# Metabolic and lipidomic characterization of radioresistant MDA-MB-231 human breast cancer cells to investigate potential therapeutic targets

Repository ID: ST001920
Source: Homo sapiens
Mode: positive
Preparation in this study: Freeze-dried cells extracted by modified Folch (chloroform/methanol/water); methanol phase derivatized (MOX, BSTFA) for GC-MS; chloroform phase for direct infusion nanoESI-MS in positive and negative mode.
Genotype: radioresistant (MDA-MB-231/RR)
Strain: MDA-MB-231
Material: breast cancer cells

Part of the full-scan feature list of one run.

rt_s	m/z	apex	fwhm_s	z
49	800.7	9.4e4	4	-
49	803.2	1.1e5	5	-
49	595.0	5.3e4	10	-
50	1012.6	9.1e4	4	-
50	732.6	5.5e4	5	-
50	507.6	5.5e4	5	-
50	819.9	5.1e4	8	-
50	610.8	4.9e4	12	1
50	803.2	1.2e5	3	-
50	578.8	5.0e4	14	-
51	1013.8	5.6e4	3	-
51	576.7	4.3e4	5	-
51	732.5	4.9e4	4	-
51	819.3	6.7e4	8	-
51	802.8	1.1e5	4	1
51	1011.0	1.1e5	2	-
51	802.5	1.0e5	6	-
51	788.3	7.3e4	8	1
51	761.3	5.8e4	6	-
52	786.7	1.2e5	6	-
52	593.0	4.6e4	11	-
52	585.2	6.0e4	7	-
52	804.5	5.9e4	2	-
52	801.4	8.3e4	7	-
53	1012.9	7.1e4	3	-
53	760.5	9.7e4	7	-
53	732.8	4.5e4	1	-
53	1011.2	1.4e5	16	-
53	507.6	5.3e4	11	-
53	1010.3	4.9e4	4	-
53	803.6	9.4e4	3	-
53	761.5	6.0e4	7	-
54	609.0	4.7e4	8	-
54	1013.1	5.7e4	2	-
54	609.2	4.7e4	11	-
54	804.1	7.2e4	9	1
54	732.6	4.6e4	2	-
54	787.1	1.2e5	15	1
54	1013.3	6.7e4	12	-
55	800.7	8.7e4	6	-
55	1011.0	1.2e5	4	-
55	594.3	4.7e4	15	-
55	802.5	1.1e5	8	-
55	1010.5	5.1e4	2	-
55	608.7	5.4e4	8	-
55	1009.3	4.6e4	6	-
55	802.0	7.6e4	4	-
55	732.4	4.8e4	2	-
55	594.7	4.5e4	7	-
55	817.0	4.3e4	11	-
55	818.9	7.0e4	15	-
55	788.9	5.1e4	7	-
55	799.9	4.7e4	7	-
56	563.2	4.5e4	11	-
56	803.1	1.3e5	6	-
56	720.4	5.3e4	8	-
56	818.7	6.5e4	8	-
57	800.5	7.6e4	4	-
57	787.7	6.9e4	1	-
57	760.6	9.2e4	6	1
57	786.0	6.0e4	1	-
57	611.0	5.3e4	11	-
57	1013.7	4.4e4	1	-
57	800.9	9.5e4	9	-
57	788.6	5.5e4	4	-
57	611.4	4.6e4	4	-
57	788.3	8.0e4	13	-
57	608.5	4.7e4	6	-
58	1011.5	1.4e5	14	-
58	804.0	7.5e4	7	-
58	1013.4	6.8e4	12	-
58	507.7	4.8e4	1	-
58	593.0	4.3e4	3	-
58	1010.7	9.4e4	1	-
58	1010.4	5.7e4	5	-
58	1009.1	5.2e4	1	-
58	787.3	1.2e5	16	-
58	578.8	4.4e4	6	1
58	594.1	4.3e4	7	-
58	1012.7	9.1e4	4	-
58	592.8	4.6e4	7	-
59	594.8	6.1e4	8	-
59	507.6	5.5e4	5	-
59	608.9	5.0e4	9	-
59	610.1	4.4e4	6	-
59	786.6	1.1e5	8	-
59	1012.2	1.0e5	12	-
59	760.6	9.5e4	4	-
60	786.3	7.9e4	1	-
60	802.8	1.2e5	11	-
60	585.2	5.7e4	4	-
60	802.1	7.3e4	6	-
60	800.2	6.1e4	4	-
60	786.0	5.0e4	2	-
60	594.9	5.5e4	7	-
60	585.4	4.6e4	2	-
60	610.6	4.5e4	3	-
60	592.9	4.4e4	6	-
60	802.6	7.9e4	2	-
60	578.7	4.9e4	14	-
